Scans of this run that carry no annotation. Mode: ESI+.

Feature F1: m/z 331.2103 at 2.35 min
abundant [> 33 %]: 331.209. less abundant [8–33 %]: 165.116 221.223 239.111 307.211 315.198 329.157 329.191. low abundance [≤ 8 %]: 137.013 167.145 268.173 306.878 307.241 311.033.

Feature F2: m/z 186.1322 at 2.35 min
abundant [> 33 %]: 163.116 181.125 186.132. less abundant [8–33 %]: 145.104 164.106. low abundance [≤ 8 %]: 117.998 127.091.

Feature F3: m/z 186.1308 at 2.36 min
abundant [> 33 %]: 163.114 186.131. less abundant [8–33 %]: 181.124 181.950. low abundance [≤ 8 %]: 127.089 128.099 145.104 145.169 146.110 146.927 182.127.

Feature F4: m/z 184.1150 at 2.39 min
abundant [> 33 %]: 184.116. less abundant [8–33 %]: 143.089 161.099 181.129. low abundance [≤ 8 %]: 85.100 113.963 127.084 162.922 163.100 163.119 165.090 179.114 180.111.

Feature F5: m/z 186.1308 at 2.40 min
abundant [> 33 %]: 163.115 181.125 186.131. less abundant [8–33 %]: 164.114. low abundance [≤ 8 %]: 93.041 95.015 117.076 127.092 146.103 162.102 165.110 176.969 183.134.

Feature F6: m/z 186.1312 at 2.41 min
abundant [> 33 %]: 163.115 181.127 186.130. less abundant [8–33 %]: 127.096. low abundance [≤ 8 %]: 75.023 107.054 117.072 128.099 145.106 146.958 164.112 182.128 183.121.

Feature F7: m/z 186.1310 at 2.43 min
abundant [> 33 %]: 163.115 186.132. less abundant [8–33 %]: 145.104 164.118 181.127. low abundance [≤ 8 %]: 99.055 100.063 114.087 117.071 121.067 127.097 169.080 182.138.

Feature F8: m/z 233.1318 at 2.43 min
abundant [> 33 %]: 233.132. less abundant [8–33 %]: 86.099 179.085 191.097. low abundance [≤ 8 %]: 125.029 178.970 204.094 206.116 217.072 227.955.

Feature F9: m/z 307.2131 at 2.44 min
abundant [> 33 %]: 171.010 223.128 307.211. less abundant [8–33 %]: 117.092 121.013 137.005 153.005 201.016 214.954 239.110 240.115 273.171 305.132. low abundance [≤ 8 %]: 139.935.

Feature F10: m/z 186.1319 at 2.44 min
abundant [> 33 %]: 163.115 181.125 186.131. less abundant [8–33 %]: 127.094 145.108 164.117. low abundance [≤ 8 %]: 108.057 121.068 165.110.

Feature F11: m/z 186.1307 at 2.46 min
abundant [> 33 %]: 163.115 181.127 186.131. less abundant [8–33 %]: 145.105 164.118. low abundance [≤ 8 %]: 99.060 107.050 121.066 127.074 127.091 165.131.

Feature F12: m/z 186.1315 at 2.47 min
abundant [> 33 %]: 163.116 181.126 186.132. less abundant [8–33 %]: 127.092 145.105 164.121 182.128. low abundance [≤ 8 %]: 97.041 107.054 135.084 139.069 146.111 165.118 181.100.

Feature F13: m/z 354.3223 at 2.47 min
abundant [> 33 %]: 331.302 354.319. less abundant [8–33 %]: 77.007 251.274 279.069 295.279 332.308 337.170 349.315. low abundance [≤ 8 %]: 93.035 113.076 220.096 225.072 242.952 261.224 319.198 319.332.

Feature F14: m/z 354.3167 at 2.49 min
abundant [> 33 %]: 331.305 354.321. less abundant [8–33 %]: 95.016 95.031 96.053 139.154 295.276 321.219 332.309 333.274 339.253 349.321. low abundance [≤ 8 %]: 313.287 337.740 338.314.

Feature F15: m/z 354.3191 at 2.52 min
abundant [> 33 %]: 331.302 354.320. less abundant [8–33 %]: 117.073 123.082 313.203 313.299 314.292 332.305 349.330. low abundance [≤ 8 %]: 109.068 167.042 181.199 205.060 226.043 247.209 251.131 279.237 329.295 336.330 350.314 352.108.

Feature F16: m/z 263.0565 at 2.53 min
abundant [> 33 %]: 263.059. less abundant [8–33 %]: 127.039 217.066 225.040 261.260. low abundance [≤ 8 %]: 130.088 201.047 224.954.

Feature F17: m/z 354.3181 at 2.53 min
abundant [> 33 %]: 313.290 331.299 354.319. less abundant [8–33 %]: 93.035 97.049 98.107 121.076 171.117 271.235 332.316 340.671 349.319. low abundance [≤ 8 %]: 219.041 297.128.

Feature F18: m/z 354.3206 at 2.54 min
abundant [> 33 %]: 331.302 332.305 354.320. less abundant [8–33 %]: 95.018 99.066 111.044 113.077 125.081 201.169 285.265 312.081 313.290. low abundance [≤ 8 %]: 95.088 135.083 142.113 149.120 149.158 161.103 185.021 189.062 215.167 289.261 312.183 315.240 326.116 330.103 332.342 349.301 350.312 352.207 352.363.

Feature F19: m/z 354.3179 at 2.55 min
abundant [> 33 %]: 313.292 331.303 354.320. less abundant [8–33 %]: 95.017 111.060 131.091 157.091 196.087 251.280 332.303 349.311. low abundance [≤ 8 %]: 87.024 128.098 131.061 149.059 245.234 251.125 252.286 284.033 295.281 309.140 319.198 321.285 329.315 333.327 334.310.

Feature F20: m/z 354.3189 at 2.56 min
abundant [> 33 %]: 331.303 354.317. less abundant [8–33 %]: 95.015 99.067 100.064 131.096 209.113 313.291 314.291 332.302 333.309 349.323. low abundance [≤ 8 %]: 77.004 93.035 97.046 113.055 113.079 118.077 140.084 145.105 147.092 166.091 199.149 223.128 239.226 251.154 271.246 282.233 295.287 313.212 314.175 317.221 340.132 349.242 350.194 352.214.

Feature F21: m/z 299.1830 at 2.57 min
abundant [> 33 %]: 299.186. less abundant [8–33 %]: 81.065 139.111 171.176 173.158 239.235 247.171 256.269 257.161 257.239 259.254 275.258 297.146 297.230. low abundance [≤ 8 %]: 240.203 258.246 297.026.

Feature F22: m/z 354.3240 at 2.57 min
abundant [> 33 %]: 331.304 354.319. less abundant [8–33 %]: 95.017 118.072 131.093 147.080 163.119 187.153 313.299 332.307 349.313. low abundance [≤ 8 %]: 96.015 97.104 113.078 117.066 125.129 140.997 151.109 154.162 197.175 205.140 212.241 215.175 225.208 245.208 285.264 289.257 290.251 295.285 313.268 314.284 333.304 337.197 338.309 350.320 351.330.

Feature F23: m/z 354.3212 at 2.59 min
abundant [> 33 %]: 331.302 354.318. less abundant [8–33 %]: 313.290 332.308. low abundance [≤ 8 %]: 96.015 97.046 99.061 113.025 113.076 117.075 121.066 125.132 131.086 135.079 149.093 150.136 161.102 167.007 177.134 207.209 227.177 232.118 267.122 283.250 295.203 315.114 315.305 321.189 333.292 333.327 338.267 349.318 350.321.

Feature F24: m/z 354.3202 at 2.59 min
abundant [> 33 %]: 331.301 354.320. less abundant [8–33 %]: 131.093 313.292 314.294 332.303 333.314. low abundance [≤ 8 %]: 79.018 97.050 111.065 111.122 113.075 147.080 153.173 273.228 336.307 349.311.

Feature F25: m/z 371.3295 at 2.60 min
abundant [> 33 %]: 268.265 371.328. less abundant [8–33 %]: 269.272. low abundance [≤ 8 %]: 99.988 153.090 179.100 207.211 255.231 257.138 270.283 275.171 279.242 297.188 326.161 333.274 354.246 355.178 355.288 369.141 369.180 369.214 369.276.

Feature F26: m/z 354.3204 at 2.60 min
abundant [> 33 %]: 331.305 354.320. less abundant [8–33 %]: 131.088 169.139 295.280 313.294 314.296 332.309 349.310. low abundance [≤ 8 %]: 77.005 95.016 99.117 101.037 116.044 119.071 125.130 132.089 147.083 150.098 175.156 209.223 215.108 231.213 257.226 291.181 303.197 333.305 337.215 351.318.

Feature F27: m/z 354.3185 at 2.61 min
abundant [> 33 %]: 331.303 354.320. less abundant [8–33 %]: 313.292 332.309 349.311. low abundance [≤ 8 %]: 77.006 95.087 131.089 157.110 280.178 295.287 314.299 331.370 333.308.

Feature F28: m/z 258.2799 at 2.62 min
abundant [> 33 %]: 258.281. less abundant [8–33 %]: 101.059 123.112 198.193. low abundance [≤ 8 %]: 83.086 98.983 139.109 226.222.

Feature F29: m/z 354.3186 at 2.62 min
abundant [> 33 %]: 331.304 354.321. less abundant [8–33 %]: 99.062 313.297 332.302 349.309. low abundance [≤ 8 %]: 77.005 97.107 100.062 101.059 113.018 117.070 131.093 135.085 137.101 145.105 161.100 167.126 230.137 275.242 293.170 301.287 314.297 331.664 333.305 337.177 350.313 351.326.

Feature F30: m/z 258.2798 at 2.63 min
abundant [> 33 %]: 258.282. less abundant [8–33 %]: 167.053 240.272. low abundance [≤ 8 %]: 97.104 127.110 139.080 195.168 205.116 206.156.

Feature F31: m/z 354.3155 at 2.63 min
abundant [> 33 %]: 331.304. less abundant [8–33 %]: 99.061 117.075 131.092 313.291 332.308 349.312. low abundance [≤ 8 %]: 95.017 111.056 113.076 147.084 153.095 167.048 167.106 177.130 189.117 235.244 245.236 251.130 257.170 259.208 267.253 286.005 293.255 295.286 311.286 314.304 332.210 333.311.

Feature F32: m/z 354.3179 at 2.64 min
abundant [> 33 %]: 331.303 332.307 354.319. less abundant [8–33 %]: 313.291 349.312. low abundance [≤ 8 %]: 91.057 99.063 111.063 117.073 129.081 131.090 148.083 159.119 314.296 333.312 350.308.

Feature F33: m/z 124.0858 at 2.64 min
abundant [> 33 %]: 124.037 124.086.

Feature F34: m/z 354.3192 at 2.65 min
abundant [> 33 %]: 331.302 354.320. less abundant [8–33 %]: 313.292 332.304 349.310. low abundance [≤ 8 %]: 95.015 111.116 117.072 131.092 135.079 147.087 333.299.

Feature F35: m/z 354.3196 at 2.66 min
abundant [> 33 %]: 331.302 354.321. less abundant [8–33 %]: 131.087 313.294 314.298 332.304 349.313. low abundance [≤ 8 %]: 97.102 117.071 147.083 149.098 295.288 333.302 350.314.

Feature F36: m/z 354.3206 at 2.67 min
abundant [> 33 %]: 331.305 354.319. less abundant [8–33 %]: 313.292 314.298 332.303 349.316. low abundance [≤ 8 %]: 89.043 93.038 95.014 99.065 109.107 111.117 117.072 131.091 132.090 139.077 145.103 147.081 175.137 247.203 281.132 289.273 295.286 296.288 301.271 315.292 319.196 331.237 333.305 351.221.

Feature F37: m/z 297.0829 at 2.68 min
abundant [> 33 %]: 141.133 179.183 199.204 207.036 219.164 221.047 229.091 239.128 248.984 249.078 257.253 267.011 268.998 275.273 278.202 279.180 279.232 285.038.

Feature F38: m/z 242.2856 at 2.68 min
abundant [> 33 %]: 242.282. less abundant [8–33 %]: 183.137 224.145.

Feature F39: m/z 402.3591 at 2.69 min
abundant [> 33 %]: 283.267 402.361. less abundant [8–33 %]: 284.272 302.139. low abundance [≤ 8 %]: 116.079 172.141 174.138 229.104 229.168 247.134 282.880 283.859 285.265 297.303 311.192 312.294 400.249.

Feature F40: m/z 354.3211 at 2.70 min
abundant [> 33 %]: 331.303 354.323. less abundant [8–33 %]: 99.062 295.283 313.289 332.307 349.319. low abundance [≤ 8 %]: 75.029 85.047 89.046 95.018 95.082 101.040 109.102 129.069 131.090 331.199 333.298 350.313.

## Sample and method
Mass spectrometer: maXis
Run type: blank
Study: Skin psoriasis molecular cartography study - full data - Subject 1-22
Keywords: Skin, Psoriasis
